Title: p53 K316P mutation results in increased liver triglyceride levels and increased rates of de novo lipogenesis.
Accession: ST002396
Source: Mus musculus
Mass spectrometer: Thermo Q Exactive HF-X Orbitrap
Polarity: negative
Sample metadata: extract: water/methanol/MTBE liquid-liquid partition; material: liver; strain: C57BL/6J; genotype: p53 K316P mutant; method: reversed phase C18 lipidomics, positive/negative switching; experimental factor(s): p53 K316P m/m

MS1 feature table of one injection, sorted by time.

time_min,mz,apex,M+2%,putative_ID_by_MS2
11.25,926.611,2.3e6,-,
11.25,848.595,1.3e6,-,
11.27,782.571,1.4e6,-,
11.29,1608.197,2.5e6,51,
11.29,1558.179,1.3e6,42,
11.29,1579.220,1.3e6,66,
11.31,794.572,7.2e7,16,PE 40:4; C45H82NO8P [M-H]-
11.31,744.556,4.7e7,-,
11.31,862.559,4.5e6,15,
11.31,718.541,4.4e6,10,PE 34:0; C39H78NO8P [M-H]-
11.31,1540.133,1.8e6,44,
11.31,764.562,1.7e6,-,
11.31,1590.147,1.4e6,-,
11.33,812.544,3.8e6,14,
11.33,826.644,3.3e6,12,
11.33,780.637,2.8e6,14,
11.33,816.615,1.7e6,34,
11.36,828.591,1.5e6,-,
11.38,852.658,2.4e6,17,
11.38,806.653,2.0e6,15,
11.40,802.577,1.3e7,-,
11.40,884.640,1.0e7,16,
11.40,754.621,4.8e6,13,
11.40,800.628,4.4e6,-,
11.40,824.619,3.5e6,-,C47H87NO8P-
11.40,790.598,2.3e6,39,
11.42,770.572,2.7e7,-,
11.42,875.687,3.3e6,16,
11.42,838.561,2.8e6,-,
11.42,815.666,1.9e6,-,
11.44,778.577,3.2e7,-,
11.44,609.559,1.4e7,8,
11.44,846.625,3.4e6,15,
11.44,846.565,2.6e6,-,C46H82NNaO9P-
11.44,599.530,2.2e6,32,
11.44,563.553,1.9e6,-,
11.47,843.662,2.1e7,15,SM 41:2;O2; C46H91N2O6P [M+HCOO]-
11.47,783.640,1.4e7,14,
11.47,911.652,2.0e6,14,
11.47,857.677,1.5e6,-,
11.49,849.672,3.7e6,16,
11.49,789.652,2.5e6,-,
11.49,805.645,1.5e6,-,
11.51,1482.907,2.5e7,39,
11.51,868.646,1.9e6,-,
11.53,817.646,2.6e7,14,SM 39:1;O2; C44H89N2O6P [M+HCOO]-
11.53,757.624,1.9e7,12,
11.53,792.615,3.7e6,14,
11.53,732.592,1.5e6,-,
11.56,1147.785,1.6e6,28,
11.58,804.594,4.6e6,-,
11.58,1263.833,3.6e6,26,
11.58,1279.827,2.2e6,33,
11.60,822.604,2.4e6,-,
11.60,826.680,2.0e6,12,
11.62,778.578,2.8e7,-,
11.62,846.565,2.8e6,-,
11.65,265.148,6.0e6,4,
11.65,293.180,2.4e6,-,
11.65,846.669,1.9e6,-,
11.65,936.672,1.8e6,22,
11.65,325.185,1.6e6,-,
11.65,836.637,1.5e6,38,
11.65,801.667,1.4e6,-,
11.65,309.175,1.3e6,106,
11.67,728.562,8.4e6,-,
11.67,702.546,1.3e6,-,
11.69,814.643,2.2e6,-,
11.69,768.637,2.0e6,-,
11.72,860.640,1.4e7,16,
11.72,780.590,7.2e6,11,C45H84NO7P [M-H]-
11.72,910.655,4.3e6,-,
11.72,800.619,4.1e6,-,
11.74,834.625,7.3e6,-,
11.74,774.604,2.4e6,-,
11.74,730.574,1.5e6,-,
11.76,925.664,1.2e7,16,
11.76,1738.340,4.9e6,63,
11.76,847.648,3.5e6,-,
11.76,874.667,2.7e6,-,
11.76,754.577,2.0e6,-,
11.76,857.218,1.8e6,-,
11.78,857.677,3.5e8,15,
11.78,797.655,2.2e8,14,
11.78,1670.354,3.4e7,57,
11.78,863.688,2.8e6,-,
11.78,849.651,1.7e6,-,
11.78,803.667,1.5e6,-,
11.80,664.589,1.2e7,-,
11.80,1712.326,2.9e6,52,
11.83,1644.337,2.1e7,57,
11.83,618.584,7.8e6,-,C40H77NO3 [M-H]-
11.83,886.656,3.8e6,-,
11.85,831.661,4.2e8,14,
11.85,771.639,2.9e8,13,
11.85,1618.321,5.0e7,54,
11.85,690.605,1.8e7,13,
11.85,644.599,1.2e7,9,
11.85,899.648,1.0e7,20,
11.85,798.604,2.9e6,-,
11.85,756.591,2.9e6,-,
11.85,832.083,1.8e6,-,
11.85,826.634,1.6e6,-,
11.85,772.018,1.4e6,-,
11.87,638.574,6.6e6,-,
11.87,1686.308,5.0e6,58,
11.87,592.568,4.7e6,-,
11.87,821.632,3.3e6,33,
11.87,848.653,2.5e6,-,
11.89,772.587,9.8e6,16,
11.89,665.593,6.1e6,-,
11.89,822.600,3.1e6,-,
11.89,1560.247,1.4e6,-,
11.91,854.674,2.5e7,16,
11.91,808.669,2.2e7,15,
11.91,1641.338,1.8e6,38,
11.94,844.645,4.5e6,46,
11.94,922.660,1.6e6,-,
11.98,828.659,5.1e7,14,
11.98,782.653,5.0e7,16,
11.98,818.630,1.2e7,44,
11.98,896.645,4.7e6,23,
11.98,620.600,2.3e6,-,
12.00,860.694,3.6e6,-,
12.00,800.674,2.3e6,-,
12.02,806.609,1.4e6,-,
12.05,871.694,2.6e6,24,SM 43:2;O2; C48H95N2O6P [M+HCOO]-
12.05,811.672,1.6e6,-,
12.07,877.703,5.5e6,17,
12.07,834.680,4.4e6,-,
12.07,637.590,4.1e6,-,
12.07,817.682,3.4e6,15,
12.07,774.658,2.8e6,-,
12.09,678.605,4.2e6,-,
12.09,632.600,2.8e6,-,C41H78NO3-
12.09,726.561,1.9e6,19,
12.12,845.677,1.3e8,16,
12.12,785.656,7.9e7,14,
12.12,1646.355,8.7e6,51,
12.12,913.664,8.6e6,18,
12.12,1714.342,2.8e6,59,
12.12,835.648,2.6e6,34,
12.12,862.667,1.9e6,-,
12.12,638.613,1.7e6,-,
12.12,981.652,1.6e6,24,
12.12,664.626,1.6e6,-,
12.16,652.590,3.6e6,11,
12.16,606.584,2.4e6,-,C39H77NO3 [M-H]-
12.21,828.696,1.9e6,-,
12.25,796.669,1.0e7,15,
12.25,842.675,1.0e7,17,
12.25,832.645,4.3e6,45,
12.25,938.687,1.8e6,20,
12.25,888.672,1.6e6,13,
12.32,787.670,2.0e6,-,
12.32,885.709,1.4e6,-,
12.32,848.696,1.4e6,-,
12.34,682.592,4.9e6,-,
12.34,684.593,1.5e6,-,
12.36,692.621,8.4e7,12,
12.36,646.615,5.2e7,13,C42H81NO3 [M-H]-
12.36,914.687,2.7e6,-,
12.36,390.375,1.9e6,-,
12.36,760.608,1.8e6,-,
12.36,652.626,1.8e6,-,
12.39,859.692,2.9e8,16,SM 42:1;O2; C47H95N2O6P [M+HCOO]-
12.39,799.671,2.0e8,14,
12.39,1674.384,2.8e7,59,
12.39,927.680,1.3e7,16,
12.39,1742.372,5.4e6,57,
12.39,860.147,1.6e6,-,
12.39,708.652,1.4e6,-,
12.39,218.731,1.4e6,-,
12.41,849.663,4.0e6,38,
12.41,876.682,2.6e6,20,
12.41,800.622,2.5e6,26,
12.41,795.630,2.0e6,-,
12.43,666.605,8.6e7,12,
12.43,620.599,5.6e7,10,
12.43,364.359,2.3e6,-,
12.43,734.593,2.2e6,-,
12.43,995.667,2.0e6,-,
12.45,656.576,7.6e6,34,
12.45,683.596,2.5e6,-,
12.50,810.685,2.6e7,16,
12.50,856.691,2.6e7,17,
12.52,846.661,8.4e6,44,
12.52,924.678,2.3e6,-,
12.57,862.711,3.8e6,-,
12.57,694.637,3.4e6,-,
12.57,802.690,2.5e6,-,
12.57,986.761,1.3e6,-,
12.59,265.148,4.4e6,6,
12.59,293.180,1.8e6,-,
12.59,325.185,1.4e6,-,
12.61,668.621,3.6e6,-,
12.61,658.594,2.3e6,40,
12.61,622.615,1.7e6,13,
12.63,873.709,7.9e6,16,
12.63,813.688,5.4e6,14,
12.63,666.642,3.2e6,10,
12.63,702.619,2.1e6,34,
12.63,712.648,2.0e6,-,
12.68,680.621,1.6e7,12,
12.68,634.616,1.0e7,10,
12.68,670.593,8.1e6,33,
12.68,697.612,2.2e6,12,
12.86,887.725,2.0e6,21,
12.89,794.623,2.3e6,21,
12.93,694.637,5.6e7,12,
12.93,648.631,3.5e7,12,
12.93,684.608,1.3e7,37,
12.93,711.627,2.7e6,-,
12.93,1351.180,1.8e6,46,
12.93,762.624,1.4e6,-,
12.93,392.390,1.4e6,-,
13.02,1419.934,2.7e6,-,
13.04,1445.950,1.7e7,-,
13.04,1467.931,4.2e6,-,
13.09,1495.965,1.5e7,50,
13.09,1517.947,3.6e6,46,
13.09,696.651,2.3e6,17,
13.16,708.652,1.3e6,-,
13.20,1493.947,3.7e6,-,
13.20,1511.921,1.4e6,-,
13.23,1421.950,6.5e7,39,
13.23,1443.933,8.0e6,-,
13.23,1395.933,7.1e6,41,
13.27,1447.966,4.7e8,44,
13.27,723.480,5.3e6,-,
13.29,1469.947,2.7e7,-,
13.29,1485.918,2.5e6,-,
13.34,1538.941,2.5e6,-,
13.36,1473.981,5.6e7,43,
13.38,1495.964,8.3e6,103,
13.41,1537.935,2.4e6,-,
13.41,1435.967,2.4e6,42,
13.43,1499.990,4.2e6,-,
13.52,1423.966,3.2e7,41,
13.52,1397.949,7.3e6,34,
13.52,1445.948,5.6e6,-,
13.56,1449.982,2.1e8,43,
13.56,1471.963,2.5e7,-,
13.56,1487.935,2.5e6,46,
13.58,1475.996,4.3e7,41,
13.58,1539.950,3.3e6,46,
13.63,1497.979,6.9e6,-,
13.63,1565.964,1.3e6,38,
13.65,1502.010,2.4e6,39,
13.68,737.496,1.5e6,-,
13.70,724.488,3.3e6,-,
13.81,725.495,7.0e6,-,
13.81,712.488,1.7e6,-,
13.83,1451.997,4.7e7,43,
13.83,1473.978,1.1e7,-,
13.83,738.504,1.7e6,-,
13.86,1425.981,1.6e7,37,
13.86,1478.011,1.3e7,45,
13.86,1399.965,4.1e6,43,
13.86,1499.993,3.5e6,49,
13.86,1541.966,1.5e6,42,
14.10,713.495,1.7e6,-,
14.15,1427.997,4.4e6,40,
14.15,1401.981,3.7e6,36,
14.15,1455.015,2.0e6,-,
14.26,1095.906,1.7e6,29,
14.29,1069.890,1.8e6,-,
14.40,901.752,1.4e6,23,
14.55,1123.938,2.1e6,26,
14.58,930.851,1.5e6,25,
14.60,1097.922,4.5e6,29,
14.60,904.836,1.4e6,24,
14.60,1037.901,1.4e6,24,
14.87,1125.954,1.4e6,30,
14.91,932.867,1.5e6,29,
15.03,541.086,1.6e6,-,
15.12,1486.167,1.4e6,47,
15.16,265.148,3.2e6,-,
15.49,1554.229,2.3e6,65,
15.64,293.180,1.6e6,-,
